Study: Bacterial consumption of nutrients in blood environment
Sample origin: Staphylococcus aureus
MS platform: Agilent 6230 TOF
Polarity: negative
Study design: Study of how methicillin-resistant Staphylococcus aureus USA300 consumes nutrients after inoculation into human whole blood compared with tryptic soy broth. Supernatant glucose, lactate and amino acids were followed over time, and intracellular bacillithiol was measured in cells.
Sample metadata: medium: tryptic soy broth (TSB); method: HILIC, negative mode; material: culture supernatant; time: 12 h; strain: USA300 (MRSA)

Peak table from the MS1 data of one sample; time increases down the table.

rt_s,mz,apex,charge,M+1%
110,138.979,3.7e4,-,-
110,620.930,3.2e4,-,-
110,844.240,2.8e4,-,-
110,759.224,2.7e4,-,-
110,599.123,2.4e4,-,-
110,856.226,2.1e4,1,44
110,330.050,2.0e4,-,-
110,953.348,1.9e4,-,-
111,397.067,3.7e4,1,26
111,315.055,2.4e4,-,-
111,496.133,2.2e4,-,-
111,377.014,2.0e4,-,-
111,480.080,1.5e4,-,-
111,359.008,1.1e4,-,-
111,687.183,1.1e4,-,-
111,363.028,1.1e4,-,-
111,476.108,1.0e4,-,-
112,992.266,3.9e4,1,41
112,698.227,3.8e4,1,31
112,362.930,3.7e4,-,-
112,360.033,3.6e4,-,-
112,386.035,2.8e4,-,-
112,238.986,2.5e4,-,-
112,541.156,2.2e4,-,-
112,115.920,2.2e4,-,-
112,1090.244,2.2e4,1,46
112,568.165,2.2e4,-,-
112,168.985,2.1e4,-,-
112,316.036,2.0e4,-,-
112,382.099,1.9e4,-,-
112,511.162,1.8e4,-,-
112,585.106,1.7e4,-,-
112,142.928,1.6e4,-,-
112,133.923,1.6e4,-,-
112,436.148,1.4e4,-,-
112,613.141,1.4e4,-,-
112,566.214,1.3e4,-,-
112,664.254,1.3e4,-,-
112,407.131,1.3e4,-,-
112,271.993,1.1e4,-,-
112,210.032,1.1e4,-,-
112,796.207,1.1e4,-,-
112,658.173,1.1e4,-,-
112,526.127,1.1e4,-,-
112,538.182,9.7e3,-,-
112,491.230,9.6e3,-,-
112,271.032,9.0e3,-,-
112,137.969,8.8e3,-,-
112,666.151,8.5e3,-,-
112,534.127,8.5e3,-,-
112,1022.375,8.3e3,-,-
112,460.101,7.3e3,-,-
112,614.153,7.1e3,-,-
112,600.154,7.0e3,-,-
112,1112.224,6.9e3,-,-
112,136.974,6.7e3,-,-
112,543.145,6.4e3,-,-
112,521.204,6.1e3,-,-
112,619.181,5.5e3,-,-
112,612.194,5.3e3,-,-
112,346.016,5.3e3,-,-
112,201.050,5.2e3,-,-
113,442.095,2.4e4,-,-
113,444.089,1.3e4,-,-
113,423.016,1.1e4,-,-
113,537.106,8.2e3,-,-
113,473.093,7.8e3,-,-
113,185.054,7.5e3,-,-
113,447.020,6.8e3,-,-
113,116.926,6.7e3,-,-
113,644.166,6.4e3,-,-
113,458.013,5.6e3,-,-
114,409.145,3.6e4,1,23
114,1065.925,2.3e4,1,34
114,114.933,2.2e4,-,-
114,501.139,2.0e4,1,32
114,642.971,1.6e4,-,-
114,544.995,1.6e4,-,-
114,439.123,1.0e4,-,-
114,267.056,9.8e3,-,-
114,375.110,8.5e3,-,-
114,365.046,7.9e3,-,-
114,223.043,7.4e3,-,-
114,479.024,6.9e3,-,-
114,130.930,6.0e3,-,-
115,343.028,3.5e4,1,16
115,388.063,3.1e4,-,-
115,523.013,2.9e4,-,-
115,565.188,2.4e4,-,-
115,497.159,1.8e4,-,-
115,459.171,1.7e4,1,29
115,602.196,1.6e4,1,37
115,454.112,1.5e4,-,-
115,672.148,1.4e4,-,-
115,197.894,1.0e4,-,-
115,723.278,9.2e3,-,-
115,621.180,8.4e3,-,-
115,362.026,7.4e3,-,-
115,626.218,6.9e3,-,-
115,193.026,6.6e3,-,-
115,782.348,6.5e3,-,-
115,681.249,5.8e3,-,-
115,113.934,5.7e3,-,-
115,541.249,5.5e3,-,-
116,647.064,3.6e4,1,23
116,510.087,2.9e4,-,-
116,283.032,2.6e4,-,-
116,567.148,1.7e4,-,-
116,1056.964,1.4e4,-,-
116,889.070,1.2e4,1,29
116,683.285,1.1e4,-,-
116,573.151,9.4e3,-,-
116,463.088,8.9e3,-,-
116,1158.987,8.8e3,1,36
116,240.999,6.9e3,-,-
116,285.046,5.9e3,-,-
117,517.133,2.1e4,1,28
117,455.086,2.0e4,-,-
117,381.014,1.9e4,-,-
117,1027.363,1.0e4,1,61
117,1003.295,8.4e3,-,-
117,656.212,7.4e3,-,-
117,416.105,5.3e3,-,-
118,671.136,4.2e4,-,-
118,1125.340,3.7e4,1,48
118,987.046,1.9e4,-,-
118,329.011,1.1e4,-,-
118,395.128,1.1e4,-,-
118,184.984,1.1e4,-,-
118,445.155,1.0e4,-,-
118,624.208,7.6e3,-,-
118,543.136,6.2e3,-,-
118,590.176,5.3e3,-,-
119,252.952,8.8e3,-,-
119,135.028,8.8e3,-,-
119,669.269,8.7e3,-,-
119,251.042,6.5e3,-,-
119,439.022,5.3e3,-,-
120,215.065,4.1e4,-,-
120,187.001,3.6e4,-,-
120,747.129,3.4e4,1,22
120,282.961,2.7e4,-,-
120,891.386,1.1e4,1,46
120,735.224,5.8e3,-,-
120,1103.359,5.5e3,1,55
121,380.939,7.8e3,-,-
121,431.139,7.2e3,-,-
121,350.929,5.6e3,-,-
122,527.173,1.8e4,1,27
122,1085.024,1.3e4,1,30
122,725.239,1.0e4,1,37
122,1021.606,5.9e3,-,-
123,965.064,2.0e4,-,-
123,469.100,1.1e4,-,-
123,466.063,1.0e4,-,-
123,216.068,5.6e3,-,-
123,666.232,5.4e3,-,-
124,368.086,6.7e3,-,-
124,1183.000,5.7e3,-,-
126,250.971,1.7e4,-,-
126,606.974,9.5e3,-,-
127,628.956,3.7e4,-,-
127,442.086,3.1e4,1,20
127,530.979,1.9e4,-,-
127,582.183,1.6e4,-,-
127,152.995,8.0e3,-,-
127,726.933,6.4e3,-,-
129,453.138,3.0e4,1,22
129,846.893,6.0e3,-,-
130,566.221,9.5e3,1,35
131,608.835,2.3e4,-,-
131,571.129,1.2e4,-,-
132,586.853,2.3e4,-,-
133,483.147,1.4e4,1,26
133,354.124,7.0e3,-,-
133,568.169,6.3e3,-,-
134,421.005,1.8e4,1,20
134,612.800,1.1e4,-,-
134,1037.996,6.0e3,-,-
134,985.957,5.9e3,-,-
135,467.153,2.6e4,1,24
135,565.131,2.1e4,1,25
135,768.019,2.1e4,1,27
135,453.116,1.8e4,1,23
135,1006.127,1.4e4,1,29
135,670.041,1.2e4,-,-
135,648.061,1.0e4,-,-
135,144.975,9.8e3,-,-
135,632.788,9.5e3,-,-
135,494.258,6.5e3,1,32
135,887.977,5.7e3,-,-
135,490.881,5.4e3,-,-
136,908.150,2.7e4,1,32
136,513.158,1.7e4,1,26
136,452.047,1.7e4,-,-
136,1126.084,8.0e3,1,37
137,810.172,1.7e4,1,28
137,788.192,1.5e4,1,38
137,1028.106,5.1e3,-,-
138,496.073,1.0e4,-,-
138,391.904,7.7e3,-,-
139,621.157,3.2e4,1,38
139,392.904,2.7e4,-,-
139,523.180,2.6e4,1,48
139,624.191,1.4e4,-,-
139,62.964,8.8e3,-,-
139,611.799,8.5e3,-,-
139,839.092,8.5e3,1,36
139,439.123,7.6e3,-,-
140,689.126,1.3e4,-,-
140,398.096,1.1e4,-,-
140,741.117,6.6e3,1,34
140,596.193,6.5e3,-,-
140,1021.612,6.5e3,-,-
140,1038.009,5.9e3,-,-
140,428.102,5.3e3,-,-
141,809.082,4.0e4,1,22
141,608.194,1.4e4,1,26
141,395.190,7.6e3,-,-
141,496.863,6.1e3,-,-
142,711.105,2.3e4,1,26
142,907.059,1.5e4,-,-
142,1027.016,1.1e4,-,-
142,1124.995,7.9e3,-,-
142,537.099,7.3e3,1,29
142,1021.651,6.1e3,-,-
143,929.041,8.3e3,-,-
143,308.939,6.4e3,-,-
144,733.147,1.6e4,1,33
144,651.097,7.9e3,-,-
144,672.176,5.7e3,-,-
144,851.212,5.6e3,-,-
145,1015.379,8.9e3,1,47
146,635.170,1.4e4,1,35
146,1037.363,9.1e3,1,48
147,971.169,1.9e4,1,37
147,384.080,1.7e4,-,-
147,482.057,1.6e4,-,-
147,1135.337,1.5e4,1,47
147,583.199,1.4e4,-,-
147,144.974,1.1e4,-,-
147,584.194,6.3e3,-,-
147,289.686,6.2e3,-,-
147,1069.145,5.5e3,1,52
148,510.160,1.7e4,-,-
148,826.771,1.4e4,-,-
148,414.870,1.1e4,-,-
149,432.856,1.1e4,-,-
149,652.221,1.0e4,-,-
149,318.886,7.5e3,-,-
150,649.259,3.6e4,1,32
150,747.236,2.7e4,1,35
150,453.137,1.9e4,-,-
150,873.192,1.7e4,1,44
150,551.118,1.4e4,-,-
150,717.803,1.1e4,-,-
150,965.172,1.0e4,-,-
150,543.135,8.6e3,1,40
150,1091.127,5.6e3,-,-
150,551.282,5.2e3,-,-
151,334.880,1.8e4,-,-
151,867.196,9.5e3,1,43
151,468.044,7.0e3,-,-
152,777.783,7.2e3,-,-
153,414.091,3.2e4,1,22
153,1017.971,3.2e4,1,24
153,335.960,2.9e4,-,-
153,469.101,1.8e4,-,-
153,668.815,1.6e4,-,-
153,655.224,1.3e4,-,-
153,619.827,9.9e3,-,-
153,946.729,7.3e3,-,-
153,235.946,5.5e3,-,-
154,1115.949,2.1e4,1,28
154,655.967,1.9e4,1,16
154,294.870,1.3e4,-,-
154,512.069,1.2e4,-,-
154,98.973,1.1e4,-,-
154,873.903,7.0e3,-,-
154,1071.418,5.7e3,1,62
155,159.964,3.3e4,-,-
155,536.008,2.1e4,-,-
155,352.889,1.4e4,-,-
155,632.806,5.5e3,-,-
156,314.904,3.9e4,-,-
156,423.160,3.7e4,-,-
156,848.753,1.5e4,-,-
156,272.923,9.5e3,-,-
156,226.862,9.1e3,-,-
156,679.806,7.2e3,-,-
156,429.033,5.7e3,-,-
157,409.144,3.8e4,1,23
157,638.207,2.6e4,1,41
157,557.990,1.4e4,-,-
157,701.048,1.0e4,1,24
158,364.944,3.4e4,-,-
158,437.175,1.6e4,-,-
158,750.775,1.6e4,-,-
158,254.912,1.6e4,-,-
158,439.040,1.3e4,-,-
158,143.978,9.5e3,-,-
158,553.119,8.6e3,-,-
158,775.926,6.5e3,-,-
158,372.080,6.4e3,-,-
158,236.959,5.9e3,-,-
159,532.840,3.7e4,-,-
159,266.967,3.1e4,-,-
159,685.244,2.3e4,1,33
159,197.894,1.6e4,-,-
159,587.262,1.6e4,1,33
159,395.127,1.5e4,-,-
159,424.160,1.1e4,-,-
159,239.074,1.0e4,-,-
159,301.058,8.6e3,-,-
159,291.048,8.2e3,-,-
159,540.169,8.1e3,-,-
159,414.880,7.8e3,-,-
159,478.065,7.1e3,-,-
159,326.991,6.7e3,-,-
159,198.895,6.2e3,-,-
159,516.228,5.5e3,-,-
159,808.355,5.1e3,-,-
160,229.046,3.3e4,-,-
160,1056.965,3.0e4,-,-
160,1158.987,1.8e4,1,33
160,268.988,1.5e4,-,-
160,380.085,1.1e4,-,-
160,564.207,7.6e3,-,-
160,985.897,7.0e3,-,-
161,242.076,1.3e4,-,-
161,171.009,7.8e3,-,-
161,365.048,7.8e3,-,-
161,138.971,5.8e3,-,-
161,263.014,5.3e3,-,-
162,550.024,2.6e4,1,18
162,166.970,2.2e4,-,-
162,887.918,1.6e4,1,22
162,568.200,1.5e4,-,-
162,612.158,1.4e4,-,-
162,168.986,1.3e4,-,-
162,231.044,1.1e4,-,-
162,581.092,1.1e4,-,-
162,498.055,9.0e3,-,-
162,941.314,8.9e3,1,50
162,1007.879,8.7e3,-,-
162,184.984,6.8e3,-,-
162,529.131,5.8e3,-,-
162,273.988,5.2e3,-,-
163,572.006,4.3e4,-,-
163,114.933,2.2e4,-,-
163,789.941,1.9e4,-,-
163,277.033,1.8e4,-,-
163,1067.929,7.0e3,-,-
163,603.073,6.4e3,-,-
163,174.947,6.3e3,-,-
163,396.072,5.6e3,-,-
164,337.053,8.6e3,-,-
164,504.055,7.1e3,-,-
164,278.045,6.5e3,-,-
165,115.920,4.0e4,-,-
165,400.075,3.5e4,1,20
165,142.928,2.9e4,-,-
165,133.923,2.2e4,-,-
165,130.930,1.1e4,-,-
165,453.995,8.6e3,-,-
165,1129.121,8.6e3,1,38
165,522.092,7.6e3,-,-
165,1009.160,7.4e3,-,-
165,499.129,5.8e3,-,-
166,911.185,2.1e4,1,41
166,424.112,1.9e4,-,-
166,523.089,1.3e4,-,-
166,691.965,1.3e4,-,-
166,593.988,8.5e3,-,-
166,357.083,5.7e3,-,-
166,435.032,5.5e3,-,-
167,1055.891,3.4e4,-,-
167,1053.872,1.3e4,1,28
167,553.128,7.7e3,-,-
167,909.902,7.2e3,-,-
167,573.010,6.5e3,-,-
167,811.925,6.4e3,-,-
167,496.013,5.8e3,-,-
168,595.272,4.3e4,1,34
168,813.210,2.2e4,1,35
168,393.074,1.6e4,-,-
168,474.030,1.6e4,1,25
168,426.104,1.6e4,-,-
168,625.223,1.2e4,-,-
168,356.072,1.2e4,-,-
168,495.087,1.1e4,-,-
168,1031.143,1.1e4,1,42
168,568.264,9.6e3,-,-
168,514.185,7.0e3,-,-
168,791.227,6.3e3,-,-
168,240.996,6.1e3,-,-
168,504.146,5.7e3,-,-
169,513.193,1.5e4,-,-
169,215.032,1.4e4,-,-
169,231.932,1.0e4,-,-
